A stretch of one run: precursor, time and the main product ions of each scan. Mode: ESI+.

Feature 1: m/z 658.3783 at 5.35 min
211.1445: 6 | 217.1340: 5 | 227.1035: 7 | 245.1143: 100 | 246.1169: 12 | 296.1953: 4 | 332.1466: 10 | 342.1817: 18 | 343.1861: 5 | 344.1824: 7 | 358.2124: 4 | 427.2705: 8 | 455.2658: 15 | 456.2700: 4 | 472.2885: 7 | 486.2720: 5 | 555.3304: 5 | 583.3237: 32 | 584.3271: 12 | 638.3525: 6 | 655.3876: 7 | 656.3938: 5

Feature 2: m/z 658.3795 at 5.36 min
169.1334: 5 | 183.1495: 6 | 197.1277: 5 | 211.1433: 5 | 217.1335: 6 | 245.1135: 100 | 246.1167: 11 | 308.1971: 4 | 332.1457: 13 | 342.1823: 17 | 344.1806: 5 | 427.2698: 8 | 455.2664: 16 | 456.2684: 6 | 472.2924: 7 | 486.2710: 6 | 555.3281: 5 | 583.3244: 31 | 584.3257: 10 | 638.3479: 5 | 655.3863: 9 | 656.3912: 5

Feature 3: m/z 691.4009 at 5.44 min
183.1490: 10 | 197.1282: 8 | 199.1081: 25 | 211.1424: 12 | 227.1031: 47 | 229.1186: 13 | 229.1545: 8 | 244.1308: 9 | 245.1276: 10 | 326.1730: 10 | 342.1817: 24 | 344.1813: 100 | 345.1844: 21 | 455.2657: 27 | 472.2927: 14 | 486.2696: 12 | 555.3251: 10 | 583.3231: 85 | 584.3267: 28 | 585.3295: 9 | 638.3516: 11 | 650.3871: 9

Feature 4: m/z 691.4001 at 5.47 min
155.0791: 13 | 199.1069: 29 | 211.1434: 13 | 215.1382: 91 | 227.1022: 47 | 229.1165: 17 | 245.1250: 14 | 272.1593: 58 | 280.1634: 19 | 342.1801: 25 | 344.1797: 100 | 345.1835: 13 | 385.2437: 19 | 393.2461: 29 | 421.2450: 28 | 455.2635: 27 | 472.2884: 14 | 478.2644: 52 | 479.2690: 15 | 486.2682: 12 | 583.3227: 88 | 584.3235: 27

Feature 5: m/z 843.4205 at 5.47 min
215.1368: 1 | 245.1116: 1 | 407.2254: 1 | 437.1962: 1 | 504.2751: 1 | 603.3430: 6 | 604.3480: 2 | 744.3494: 5 | 745.3524: 2 | 746.3521: 1 | 843.4151: 100

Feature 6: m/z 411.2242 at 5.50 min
127.0867: 13 | 155.0825: 19 | 167.0822: 23 | 169.1338: 100 | 170.1366: 11 | 195.0764: 34 | 197.1286: 49 | 198.1310: 6 | 213.0863: 23 | 215.1384: 76 | 216.1411: 9 | 241.0806: 16 | 254.1510: 10 | 255.0968: 6 | 272.1594: 25 | 292.1302: 5 | 310.2110: 9 | 338.1340: 26 | 339.2377: 6 | 367.2328: 34 | 368.2373: 7 | 409.2056: 14

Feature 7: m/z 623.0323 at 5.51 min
125.9928: 4 | 229.1546: 4 | 269.9378: 5 | 289.9417: 6 | 290.9263: 4 | 329.9563: 4 | 331.9524: 11 | 351.9599: 8 | 353.9533: 5 | 373.9635: 4 | 393.9692: 22 | 395.9673: 5 | 413.9743: 14 | 415.9715: 12 | 455.9863: 19 | 457.9837: 6 | 475.9908: 22 | 477.9877: 38 | 540.0044: 97 | 541.0079: 12 | 558.0148: 34 | 623.0314: 100

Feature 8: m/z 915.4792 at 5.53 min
186.0754: 14 | 204.0859: 34 | 229.1534: 16 | 244.1298: 7 | 245.1134: 100 | 246.1174: 10 | 274.0925: 40 | 289.1536: 17 | 292.1025: 16 | 342.1815: 7 | 344.1816: 16 | 366.1391: 12 | 383.2283: 87 | 384.2327: 21 | 495.1823: 9 | 533.2801: 15 | 583.3250: 27 | 584.3250: 11 | 627.3500: 33 | 628.3506: 10 | 827.4326: 13 | 828.4345: 9

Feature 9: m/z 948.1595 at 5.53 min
186.0785: 11 | 204.0878: 34 | 227.1055: 17 | 229.1539: 9 | 230.1141: 8 | 244.1334: 8 | 245.1177: 11 | 274.0940: 60 | 275.0983: 7 | 292.1049: 16 | 344.1848: 100 | 345.1860: 16 | 366.1445: 11 | 383.2318: 38 | 384.2342: 7 | 472.2443: 7 | 495.1865: 11 | 583.3290: 24 | 584.3335: 7 | 627.3549: 18 | 926.5090: 20 | 927.5124: 10

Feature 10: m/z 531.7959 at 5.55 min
130.0649: 5 | 155.0820: 6 | 169.1338: 14 | 183.1124: 16 | 183.1498: 5 | 187.1075: 4 | 195.1125: 5 | 197.1281: 10 | 211.1445: 8 | 215.1388: 100 | 216.1404: 13 | 229.1545: 14 | 230.1112: 5 | 272.1615: 15 | 286.1537: 5 | 308.1962: 12 | 312.1923: 5 | 356.1617: 4 | 391.2336: 4 | 409.2444: 14 | 519.2888: 5 | 523.2868: 4

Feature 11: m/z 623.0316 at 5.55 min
183.1485: 4 | 229.1538: 5 | 289.9446: 7 | 331.9543: 14 | 351.9601: 7 | 353.9569: 4 | 373.9656: 4 | 393.9717: 19 | 413.9755: 15 | 415.9747: 11 | 455.9880: 18 | 457.9832: 7 | 475.9950: 23 | 477.9913: 37 | 478.9849: 5 | 540.0074: 99 | 541.0074: 9 | 558.0180: 30 | 559.0187: 4 | 623.0327: 100

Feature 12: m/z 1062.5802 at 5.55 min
215.1389: 21 | 245.1161: 11 | 308.1576: 10 | 308.1963: 21 | 331.1642: 12 | 344.1804: 11 | 391.2312: 10 | 409.2440: 30 | 444.2476: 10 | 519.2906: 22 | 537.3022: 35 | 610.3587: 12 | 620.3400: 15 | 621.3331: 10 | 638.3518: 100 | 639.3533: 40 | 834.4655: 10 | 848.4504: 36 | 849.4553: 17 | 852.4839: 87 | 853.4872: 38 | 854.4841: 12

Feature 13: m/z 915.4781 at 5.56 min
186.0755: 13 | 204.0888: 25 | 229.1537: 12 | 244.1299: 7 | 245.1158: 100 | 246.1185: 11 | 274.0934: 33 | 289.1637: 11 | 292.1028: 15 | 342.1753: 7 | 344.1876: 15 | 345.1887: 7 | 366.1433: 7 | 383.2303: 44 | 384.2321: 12 | 455.2674: 7 | 533.2865: 7 | 583.3288: 25 | 584.3316: 9 | 627.3621: 13 | 628.3609: 7 | 827.4437: 15

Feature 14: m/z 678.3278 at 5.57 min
167.0817: 7 | 183.1490: 5 | 185.0928: 6 | 199.0735: 20 | 212.1041: 17 | 229.1560: 100 | 230.1596: 11 | 242.1149: 5 | 244.1318: 6 | 270.1095: 10 | 309.1498: 5 | 314.1502: 5 | 343.2015: 5 | 436.1875: 5 | 440.2522: 21 | 516.2134: 6 | 534.2213: 21 | 535.2275: 8 | 583.2528: 4 | 619.3119: 4 | 647.3106: 11 | 648.3113: 5

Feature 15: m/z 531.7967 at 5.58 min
155.0816: 5 | 169.1310: 5 | 171.1069: 3 | 183.1124: 17 | 183.1507: 8 | 195.0756: 5 | 195.1129: 8 | 197.1289: 4 | 211.1093: 4 | 211.1443: 8 | 215.1390: 100 | 216.1407: 8 | 229.1560: 22 | 230.1124: 5 | 272.1599: 7 | 294.1808: 4 | 308.1948: 8 | 312.1913: 4 | 391.2329: 8 | 409.2433: 8 | 426.2707: 4 | 519.2899: 5

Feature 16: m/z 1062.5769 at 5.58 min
215.1376: 30 | 229.1524: 12 | 230.1130: 11 | 245.1129: 17 | 308.1958: 21 | 316.1833: 13 | 331.1594: 13 | 344.1826: 13 | 391.2364: 13 | 409.2490: 29 | 519.2974: 23 | 537.3038: 34 | 610.3525: 13 | 619.3579: 11 | 620.3447: 18 | 638.3519: 100 | 639.3571: 45 | 848.4554: 43 | 849.4522: 21 | 852.4818: 90 | 853.4859: 44 | 854.4935: 11

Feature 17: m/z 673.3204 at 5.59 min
120.0816: 3 | 147.0775: 16 | 183.1453: 3 | 197.1241: 3 | 226.1239: 5 | 227.1033: 8 | 229.1549: 7 | 230.1117: 3 | 244.1298: 100 | 245.1290: 16 | 267.1348: 28 | 268.1413: 5 | 391.2027: 3 | 669.3965: 3 | 670.4061: 8 | 671.4193: 4

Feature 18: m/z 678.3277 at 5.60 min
167.0806: 7 | 183.1485: 5 | 199.0704: 22 | 212.1018: 17 | 229.1544: 100 | 230.1144: 5 | 230.1586: 13 | 244.1283: 10 | 245.1306: 7 | 270.1077: 11 | 314.1513: 7 | 343.1971: 5 | 436.1813: 6 | 440.2509: 21 | 441.2561: 6 | 516.2102: 8 | 534.2183: 26 | 535.2186: 6 | 583.2456: 5 | 619.3077: 5 | 647.3051: 15 | 648.3036: 4

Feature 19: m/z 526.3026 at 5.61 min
136.0732: 9 | 155.0804: 10 | 158.0826: 10 | 171.0887: 13 | 181.0943: 14 | 183.1480: 16 | 187.1059: 16 | 215.1395: 47 | 217.1346: 12 | 227.1536: 35 | 229.1546: 100 | 244.1277: 14 | 245.1091: 11 | 255.1499: 11 | 267.1345: 15 | 268.1403: 9 | 284.1750: 9 | 312.1685: 28 | 395.2281: 36 | 396.2290: 12 | 413.2168: 22 | 526.2956: 12

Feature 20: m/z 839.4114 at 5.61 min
183.1494: 14 | 212.1030: 15 | 215.1384: 10 | 217.1330: 10 | 227.1073: 10 | 229.1535: 24 | 230.1166: 15 | 244.1273: 14 | 245.1142: 77 | 247.1272: 13 | 284.1253: 100 | 285.1251: 16 | 342.1809: 15 | 344.1885: 11 | 369.2101: 23 | 397.2080: 69 | 398.2093: 15 | 455.2631: 10 | 496.2787: 21 | 583.3192: 22 | 643.3285: 53 | 644.3393: 16

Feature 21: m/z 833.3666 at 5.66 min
136.0749: 5 | 157.0956: 3 | 185.0927: 9 | 197.1284: 7 | 225.1231: 6 | 229.1549: 7 | 230.1165: 3 | 242.1130: 4 | 244.1277: 5 | 245.1124: 4 | 260.1244: 100 | 261.1277: 14 | 326.2070: 7 | 340.1503: 36 | 341.1530: 5 | 383.1933: 17 | 384.1955: 4 | 411.1896: 53 | 412.1891: 11 | 423.1849: 6 | 546.2582: 6 | 574.2546: 7

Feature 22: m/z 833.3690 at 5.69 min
136.0750: 10 | 157.1000: 6 | 185.0937: 9 | 197.1326: 5 | 215.1353: 9 | 225.1206: 7 | 226.1219: 5 | 229.1531: 13 | 230.1138: 6 | 244.1305: 7 | 245.1113: 9 | 260.1233: 100 | 261.1249: 19 | 326.2099: 7 | 327.2082: 6 | 340.1513: 20 | 341.1563: 7 | 383.1905: 17 | 411.1839: 40 | 412.1903: 7 | 423.1898: 6 | 574.2451: 9

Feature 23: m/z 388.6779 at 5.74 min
106.0505: 3 | 119.0505: 4 | 129.0662: 4 | 136.0761: 75 | 137.0796: 5 | 141.0655: 3 | 159.0779: 7 | 185.0918: 10 | 187.0713: 6 | 197.1287: 98 | 198.1319: 8 | 203.1028: 100 | 204.1066: 14 | 207.1135: 5 | 225.1229: 47 | 226.1273: 5 | 229.1188: 7 | 312.1576: 6 | 340.1508: 60 | 341.1557: 8 | 366.1655: 4 | 383.1964: 6

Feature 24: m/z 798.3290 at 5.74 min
203.1012: 3 | 225.1184: 1 | 229.1480: 1 | 230.1134: 4 | 244.1281: 1 | 261.1211: 2 | 340.1448: 2 | 362.1289: 1 | 388.1462: 1 | 411.1849: 3 | 441.1703: 2 | 459.1818: 16 | 460.1855: 5 | 574.2144: 1 | 711.2892: 5 | 712.2929: 2 | 736.3304: 2 | 780.3109: 4 | 781.3120: 2 | 784.2711: 3 | 785.2847: 1 | 798.3200: 100

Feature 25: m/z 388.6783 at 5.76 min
119.0503: 4 | 129.0648: 4 | 136.0754: 73 | 137.0782: 6 | 141.0657: 4 | 159.0767: 7 | 185.0917: 11 | 187.0710: 5 | 197.1293: 98 | 198.1308: 10 | 203.1032: 100 | 204.1068: 8 | 207.1124: 4 | 225.1243: 53 | 226.1264: 7 | 229.1166: 5 | 312.1548: 3 | 340.1520: 57 | 341.1553: 9 | 366.1705: 4 | 383.1970: 4

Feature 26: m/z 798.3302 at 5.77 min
197.1288: 3 | 203.1029: 4 | 225.1220: 3 | 230.1139: 26 | 231.1153: 4 | 329.1827: 2 | 340.1499: 2 | 354.1670: 11 | 355.1715: 2 | 411.1879: 3 | 439.2571: 8 | 440.2606: 2 | 459.1849: 16 | 460.1895: 5 | 467.2515: 10 | 468.2553: 4 | 566.3174: 3 | 711.2980: 5 | 736.3262: 3 | 780.3147: 5 | 784.2836: 3 | 798.3286: 100

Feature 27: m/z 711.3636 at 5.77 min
195.1157: 7 | 212.1404: 10 | 226.1198: 11 | 229.1556: 15 | 278.1538: 8 | 294.1817: 6 | 296.1633: 9 | 314.1377: 6 | 323.1736: 23 | 331.1632: 27 | 391.2360: 9 | 411.1932: 6 | 419.2295: 7 | 428.2164: 100 | 429.2198: 24 | 526.2755: 9 | 575.2812: 8 | 599.3223: 17 | 617.3328: 11 | 673.3440: 18 | 674.3419: 9 | 698.3903: 14

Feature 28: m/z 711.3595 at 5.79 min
212.1412: 10 | 226.1192: 9 | 229.1540: 16 | 278.1507: 10 | 296.1635: 7 | 314.1353: 6 | 323.1723: 19 | 331.1610: 23 | 391.2338: 9 | 395.2296: 6 | 411.1912: 6 | 419.2299: 7 | 428.2135: 100 | 429.2169: 24 | 526.2676: 9 | 575.2820: 6 | 599.3170: 13 | 617.3308: 8 | 673.3389: 21 | 674.3428: 7 | 698.3917: 17 | 699.3860: 6

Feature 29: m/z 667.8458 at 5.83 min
120.0812: 7 | 147.0763: 7 | 195.1142: 4 | 209.0896: 4 | 217.1320: 4 | 227.1030: 4 | 229.1542: 6 | 230.1170: 4 | 244.1294: 58 | 245.1284: 12 | 278.1505: 12 | 294.1848: 4 | 296.1613: 9 | 341.1829: 100 | 342.1866: 18 | 391.2390: 7 | 395.2324: 6 | 419.2287: 6 | 526.2720: 9 | 599.3157: 10 | 617.3307: 7 | 645.3524: 5

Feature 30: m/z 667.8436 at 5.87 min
120.0807: 8 | 147.0770: 5 | 209.0920: 4 | 227.1023: 4 | 229.1539: 7 | 244.1290: 54 | 245.1301: 8 | 268.1658: 6 | 278.1499: 11 | 296.1615: 9 | 341.1822: 100 | 342.1841: 18 | 391.2332: 4 | 395.2304: 5 | 419.2307: 5 | 488.2499: 6 | 526.2648: 8 | 599.3199: 10 | 600.3236: 4 | 617.3226: 4 | 665.3224: 9 | 666.3245: 4

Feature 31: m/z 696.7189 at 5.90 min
120.0795: 6 | 195.1111: 5 | 201.1254: 14 | 217.1221: 7 | 227.1024: 6 | 229.1181: 5 | 229.1539: 11 | 230.1151: 5 | 244.1292: 5 | 245.1144: 100 | 246.1162: 10 | 267.1321: 8 | 342.1808: 21 | 455.2661: 18 | 472.2926: 10 | 481.2747: 5 | 555.3270: 6 | 583.3240: 36 | 584.3311: 12 | 620.3448: 7 | 638.3578: 13 | 639.3572: 5

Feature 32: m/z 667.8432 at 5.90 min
130.0685: 5 | 147.0749: 9 | 195.1095: 5 | 229.1551: 11 | 230.1133: 5 | 244.1281: 64 | 245.1317: 9 | 278.1474: 8 | 296.1603: 6 | 324.1588: 5 | 341.1817: 100 | 342.1822: 20 | 367.2348: 6 | 391.2319: 6 | 395.2202: 6 | 419.2262: 4 | 526.2674: 7 | 599.3212: 12 | 600.3271: 4 | 617.3173: 4 | 645.3444: 4 | 665.3238: 4

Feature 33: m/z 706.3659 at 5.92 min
183.1474: 7 | 213.0878: 9 | 217.1345: 5 | 230.1135: 100 | 231.1155: 11 | 245.1237: 6 | 252.1320: 5 | 312.1557: 10 | 337.2221: 26 | 338.2267: 5 | 365.2178: 29 | 366.2155: 5 | 383.2281: 30 | 384.2312: 5 | 399.2017: 5 | 411.2225: 39 | 412.2256: 7 | 574.2861: 11 | 594.3232: 18 | 595.3262: 6 | 609.3365: 15 | 610.3403: 7

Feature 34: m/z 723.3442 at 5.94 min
211.1462: 4 | 212.1055: 26 | 213.1029: 4 | 229.1552: 100 | 230.1134: 5 | 230.1586: 16 | 244.1286: 6 | 280.2032: 7 | 289.1024: 18 | 343.1982: 7 | 360.1430: 17 | 379.2002: 6 | 423.2245: 6 | 428.2198: 4 | 439.2897: 19 | 440.2488: 37 | 441.2542: 6 | 534.2228: 19 | 535.2234: 5 | 647.3068: 5 | 720.3845: 4 | 721.3693: 5

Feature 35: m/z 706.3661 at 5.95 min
136.0768: 6 | 183.1499: 5 | 213.0858: 9 | 217.1347: 5 | 229.1542: 7 | 230.1139: 100 | 231.1156: 12 | 245.1220: 8 | 252.1391: 5 | 312.1576: 9 | 337.2236: 19 | 338.2330: 5 | 365.2179: 22 | 383.2292: 20 | 384.2330: 6 | 399.2009: 6 | 411.2256: 31 | 412.2267: 7 | 574.2885: 8 | 594.3268: 15 | 595.3278: 8 | 609.3374: 14

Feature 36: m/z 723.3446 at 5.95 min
146.0809: 6 | 183.1523: 7 | 212.1024: 23 | 229.1539: 100 | 230.1581: 13 | 245.1174: 5 | 261.1090: 7 | 280.2014: 5 | 289.0953: 16 | 309.1448: 4 | 314.1429: 6 | 343.1920: 9 | 360.1355: 13 | 379.1966: 6 | 423.2251: 5 | 439.2906: 10 | 440.2463: 32 | 441.2479: 10 | 534.2146: 18 | 535.2186: 6 | 647.2783: 6 | 720.3606: 5

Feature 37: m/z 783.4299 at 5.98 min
197.1279: 5 | 199.1086: 7 | 200.1364: 5 | 215.1395: 5 | 227.1017: 26 | 229.1519: 10 | 242.1442: 9 | 244.1291: 7 | 245.1256: 9 | 270.1414: 9 | 296.1560: 15 | 326.1703: 12 | 342.1824: 12 | 344.1798: 100 | 345.1815: 15 | 440.2201: 5 | 455.2614: 8 | 468.2084: 12 | 583.3220: 16 | 584.3252: 7 | 588.2944: 16 | 638.3547: 6

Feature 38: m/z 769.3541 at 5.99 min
183.1471: 4 | 187.1020: 2 | 205.0918: 2 | 211.1457: 3 | 212.1039: 8 | 215.1361: 4 | 217.1346: 2 | 229.1540: 24 | 230.1131: 6 | 230.1595: 4 | 244.1273: 3 | 245.1137: 3 | 263.1438: 2 | 344.1868: 3 | 398.1648: 3 | 440.2498: 10 | 509.2429: 4 | 534.2198: 4 | 626.2993: 5 | 672.3096: 15 | 673.3003: 7 | 769.3511: 100

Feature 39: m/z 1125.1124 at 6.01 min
245.1110: 100 | 246.1154: 13 | 342.1724: 7 | 344.1844: 4 | 355.1589: 6 | 356.1555: 6 | 365.2173: 5 | 373.1726: 11 | 390.1842: 4 | 455.2616: 7 | 583.3235: 30 | 584.3217: 11 | 594.3223: 13 | 595.3236: 3 | 682.3962: 3 | 683.3964: 4 | 827.4266: 54 | 828.4346: 27 | 829.4401: 7 | 926.4890: 10 | 927.5005: 3 | 1032.6073: 4

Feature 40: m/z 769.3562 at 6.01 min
177.1116: 3 | 183.1453: 2 | 195.1105: 2 | 200.1342: 2 | 212.1003: 3 | 215.1355: 3 | 229.1553: 19 | 230.1130: 5 | 230.1534: 4 | 233.1269: 2 | 245.1174: 3 | 272.1614: 2 | 398.1730: 5 | 398.2125: 2 | 440.2442: 3 | 509.2257: 4 | 534.2136: 4 | 626.2951: 3 | 627.2933: 3 | 672.2960: 14 | 673.3105: 6 | 769.3508: 100

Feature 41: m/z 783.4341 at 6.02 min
197.1249: 8 | 199.1088: 12 | 200.1363: 8 | 215.1410: 19 | 227.1031: 19 | 229.1528: 15 | 230.1168: 8 | 230.1559: 7 | 244.1281: 24 | 245.1134: 32 | 274.0895: 8 | 296.1571: 11 | 326.1610: 9 | 344.1787: 100 | 345.1793: 11 | 373.1685: 8 | 391.2255: 7 | 583.3203: 21 | 584.3289: 9 | 588.3065: 14 | 638.3432: 9 | 781.3506: 10

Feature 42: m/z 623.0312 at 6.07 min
287.9427: 4 | 289.9420: 4 | 291.9373: 4 | 331.9510: 14 | 333.9485: 4 | 351.9601: 9 | 353.9555: 5 | 373.9602: 4 | 393.9683: 23 | 395.9634: 5 | 413.9729: 17 | 415.9724: 13 | 455.9837: 20 | 457.9800: 9 | 475.9907: 20 | 477.9870: 42 | 478.9870: 5 | 540.0041: 100 | 541.0084: 12 | 558.0142: 32 | 559.0175: 5 | 623.0294: 100

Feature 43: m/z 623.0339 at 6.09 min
289.9412: 4 | 291.9358: 4 | 331.9532: 6 | 351.9565: 6 | 393.9680: 14 | 395.9626: 4 | 413.9751: 9 | 415.9709: 9 | 455.9838: 12 | 457.9814: 4 | 475.9901: 16 | 477.9860: 26 | 478.9764: 3 | 540.0010: 80 | 541.0046: 10 | 558.0115: 24 | 559.0121: 3 | 623.0255: 100

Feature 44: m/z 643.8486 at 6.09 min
114.0907: 7 | 133.0815: 6 | 199.1076: 27 | 213.1593: 11 | 227.1031: 47 | 228.1067: 8 | 229.1158: 11 | 229.1526: 21 | 241.1534: 10 | 245.1260: 6 | 247.1316: 11 | 326.1728: 9 | 342.1809: 28 | 343.1869: 7 | 344.1824: 100 | 345.1872: 17 | 427.2734: 9 | 455.2673: 29 | 456.2689: 8 | 472.2896: 10 | 583.3240: 56 | 584.3245: 18

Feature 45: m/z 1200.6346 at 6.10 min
229.1536: 11 | 286.1778: 3 | 365.2165: 3 | 383.2272: 100 | 384.2310: 23 | 399.2032: 7 | 411.2202: 13 | 412.2316: 3 | 574.2838: 16 | 575.2884: 7 | 627.3472: 52 | 628.3538: 17 | 629.3510: 4 | 671.3348: 3 | 769.3453: 3 | 790.4077: 13 | 791.4113: 6 | 818.4037: 3 | 819.4158: 3

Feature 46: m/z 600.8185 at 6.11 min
133.0826: 13 | 136.0752: 13 | 155.0800: 8 | 183.1487: 18 | 211.1439: 26 | 217.1307: 22 | 229.1532: 100 | 230.1544: 13 | 245.1351: 28 | 247.1174: 25 | 261.1199: 10 | 263.1371: 12 | 275.1096: 24 | 286.1750: 25 | 294.1422: 12 | 312.1554: 20 | 326.2050: 9 | 360.1894: 31 | 383.2270: 78 | 384.2355: 19 | 399.1991: 12 | 411.2259: 22

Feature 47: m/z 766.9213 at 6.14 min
169.1329: 16 | 197.1283: 7 | 227.1016: 34 | 229.1560: 9 | 296.1984: 7 | 310.1396: 18 | 342.1811: 13 | 344.1812: 93 | 345.1849: 19 | 381.2123: 32 | 409.2086: 75 | 410.2108: 21 | 455.2646: 16 | 480.2843: 25 | 508.2765: 100 | 509.2782: 26 | 555.3315: 8 | 583.3243: 66 | 584.3277: 26 | 607.3447: 39 | 608.3465: 11 | 682.3893: 11

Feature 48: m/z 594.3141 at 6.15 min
101.0710: 3 | 120.0791: 3 | 133.0856: 6 | 136.0759: 3 | 148.0629: 4 | 209.0925: 4 | 213.1591: 3 | 215.1378: 5 | 229.1556: 5 | 241.1551: 9 | 245.1131: 100 | 246.1173: 10 | 342.1789: 21 | 343.1838: 5 | 355.1686: 3 | 427.2704: 7 | 455.2639: 14 | 456.2682: 4 | 472.2931: 6 | 555.3284: 6 | 583.3254: 22 | 584.3250: 7

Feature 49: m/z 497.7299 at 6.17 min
116.0702: 100 | 120.0791: 24 | 136.0761: 73 | 147.0749: 13 | 167.0802: 13 | 185.0559: 19 | 229.1546: 50 | 233.1284: 48 | 233.1668: 12 | 244.0913: 34 | 245.1281: 13 | 248.0875: 31 | 261.1258: 22 | 279.1364: 21 | 331.1286: 11 | 341.1139: 12 | 346.1344: 12 | 359.1208: 60 | 391.1662: 16 | 460.1826: 13 | 461.1695: 14 | 488.1747: 12

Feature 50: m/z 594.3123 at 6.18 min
120.0820: 4 | 133.0889: 5 | 181.0945: 7 | 213.1635: 5 | 215.1378: 15 | 217.1331: 5 | 227.1019: 4 | 229.1508: 8 | 230.1141: 8 | 241.1581: 5 | 245.1123: 100 | 246.1157: 13 | 306.1397: 5 | 342.1782: 22 | 343.1825: 9 | 355.1573: 5 | 427.2667: 7 | 455.2625: 17 | 555.3291: 4 | 583.3203: 24 | 584.3273: 8 | 585.3251: 4

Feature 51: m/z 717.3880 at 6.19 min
169.1333: 13 | 229.1537: 5 | 245.1126: 100 | 246.1158: 9 | 268.1987: 4 | 292.1297: 5 | 296.1962: 5 | 310.1376: 9 | 342.1815: 8 | 355.1613: 4 | 381.2116: 20 | 409.2077: 45 | 410.2081: 12 | 455.2649: 12 | 472.2885: 4 | 480.2821: 10 | 508.2758: 36 | 509.2785: 11 | 583.3221: 42 | 584.3239: 13 | 607.3425: 13 | 682.3892: 5

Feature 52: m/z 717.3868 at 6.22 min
169.1342: 13 | 197.1282: 6 | 229.1559: 8 | 245.1125: 100 | 246.1156: 12 | 296.1983: 5 | 310.1386: 11 | 342.1815: 9 | 381.2115: 17 | 382.2132: 6 | 409.2079: 48 | 410.2119: 10 | 455.2656: 12 | 472.2922: 6 | 480.2809: 14 | 508.2757: 40 | 509.2792: 13 | 583.3224: 39 | 584.3251: 14 | 607.3442: 12 | 608.3511: 5 | 682.3875: 6

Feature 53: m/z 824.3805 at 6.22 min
212.1025: 22 | 213.0872: 12 | 217.0820: 10 | 229.1550: 100 | 230.1575: 16 | 274.0939: 15 | 275.0997: 10 | 288.1191: 13 | 376.1494: 10 | 440.2504: 65 | 441.2530: 16 | 473.1710: 19 | 491.1774: 61 | 492.1790: 12 | 516.2079: 8 | 534.2209: 29 | 535.2237: 10 | 562.2122: 34 | 563.2113: 10 | 583.3220: 6 | 647.3053: 20 | 648.3035: 9

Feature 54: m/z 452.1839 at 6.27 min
136.0749: 5 | 138.0533: 9 | 147.0780: 4 | 196.0374: 5 | 211.1056: 5 | 229.1537: 4 | 242.0475: 9 | 245.1321: 5 | 251.1374: 8 | 273.1204: 4 | 276.1060: 4 | 287.1082: 3 | 336.1702: 3 | 338.1147: 4 | 339.0974: 100 | 340.1000: 11 | 341.0969: 4 | 385.1626: 4 | 452.1847: 47

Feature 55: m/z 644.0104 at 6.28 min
116.0683: 4 | 133.0869: 10 | 147.0768: 4 | 167.0812: 40 | 168.0893: 4 | 177.1129: 7 | 195.0762: 100 | 196.0808: 8 | 211.1446: 4 | 229.1522: 9 | 230.1127: 10 | 245.0764: 12 | 262.1031: 21 | 345.1826: 5 | 353.1595: 10 | 354.1587: 4 | 381.1580: 15 | 382.1651: 7 | 496.1881: 9 | 641.2307: 9 | 642.2292: 9 | 644.0096: 9

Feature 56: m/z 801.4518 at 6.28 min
116.0655: 4 | 177.1116: 6 | 197.1316: 4 | 211.1455: 4 | 215.1373: 5 | 229.1539: 8 | 244.1333: 8 | 245.1152: 6 | 263.1386: 15 | 264.1401: 4 | 344.1801: 5 | 360.1906: 100 | 361.1927: 27 | 409.2462: 5 | 412.1850: 7 | 452.1861: 4 | 454.2311: 4 | 459.2617: 4 | 519.2915: 6 | 638.3512: 11 | 799.4190: 4 | 799.5012: 14

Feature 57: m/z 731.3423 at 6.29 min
136.0769: 5 | 147.0770: 5 | 157.0983: 6 | 177.1112: 6 | 183.1463: 7 | 191.1298: 5 | 195.0777: 7 | 212.1017: 20 | 227.0998: 7 | 229.1535: 100 | 230.1133: 9 | 230.1553: 15 | 244.1293: 13 | 245.1172: 19 | 305.1036: 11 | 344.1811: 11 | 357.1528: 5 | 376.1334: 13 | 427.1889: 5 | 440.2524: 31 | 472.1983: 5 | 534.2126: 12

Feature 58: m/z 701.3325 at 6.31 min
127.0868: 7 | 133.0842: 16 | 147.0781: 9 | 167.0781: 7 | 177.1123: 13 | 212.1012: 15 | 227.0668: 15 | 229.1549: 100 | 230.1581: 15 | 245.0770: 27 | 245.1230: 7 | 288.1206: 14 | 314.1478: 11 | 316.1135: 25 | 412.1806: 7 | 440.2458: 17 | 516.1989: 8 | 534.2234: 21 | 535.2233: 8 | 644.0154: 8 | 647.3051: 11 | 699.3888: 9

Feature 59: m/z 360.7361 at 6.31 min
124.0770: 10 | 130.0504: 21 | 140.1415: 37 | 147.0773: 17 | 154.1595: 39 | 169.1295: 8 | 170.0586: 7 | 179.1224: 5 | 200.1646: 8 | 202.1061: 6 | 208.1163: 6 | 211.1427: 6 | 212.0948: 6 | 227.0988: 16 | 244.1267: 28 | 245.1328: 6 | 253.2275: 100 | 254.2297: 21 | 265.1092: 7 | 281.2199: 78 | 282.2234: 8 | 283.2238: 5

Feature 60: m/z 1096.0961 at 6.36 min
204.0866: 9 | 227.1006: 7 | 229.1549: 6 | 244.1302: 6 | 245.1108: 11 | 308.1619: 7 | 344.1815: 100 | 345.1815: 13 | 440.2462: 7 | 454.2203: 11 | 472.2329: 11 | 506.2285: 11 | 519.2915: 7 | 583.3173: 12 | 625.3353: 9 | 638.3599: 12 | 639.3553: 7 | 926.4993: 17 | 927.4968: 9 | 948.4812: 12 | 991.0427: 6 | 994.4565: 6

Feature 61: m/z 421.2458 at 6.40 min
151.1231: 43 | 157.0844: 5 | 159.0893: 6 | 160.0996: 5 | 169.1336: 4 | 176.0704: 9 | 179.1157: 25 | 180.1249: 8 | 194.0816: 6 | 207.1116: 100 | 208.1190: 11 | 213.0673: 5 | 215.1385: 25 | 234.1277: 5 | 259.1209: 6 | 261.1581: 4 | 276.1416: 5 | 291.1621: 5 | 305.1436: 6 | 307.1635: 16 | 308.1616: 5 | 419.2317: 4

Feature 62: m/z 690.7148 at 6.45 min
133.0863: 46 | 177.1149: 23 | 183.1120: 8 | 191.1265: 7 | 195.1117: 9 | 221.1385: 12 | 227.0652: 18 | 229.1555: 37 | 244.1276: 8 | 245.1147: 100 | 246.1155: 17 | 270.1093: 6 | 308.1972: 7 | 342.1824: 15 | 406.1930: 17 | 427.2669: 6 | 440.2464: 13 | 455.2656: 11 | 534.2166: 8 | 583.3172: 28 | 584.3287: 9 | 638.3468: 12

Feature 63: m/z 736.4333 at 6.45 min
133.0871: 4 | 177.1125: 5 | 229.1549: 4 | 244.1268: 6 | 245.1144: 4 | 307.1270: 16 | 406.1936: 100 | 407.1943: 22 | 408.2054: 3

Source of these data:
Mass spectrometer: maXis
This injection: medium: BHI with XAD16; run type: medium control; extract: methanol-water (4:1); method: C18 reversed phase, maXis Q-TOF, ESI positive
Title: C.acnes and S.aureus BHI coculture Pre XAD
MassIVE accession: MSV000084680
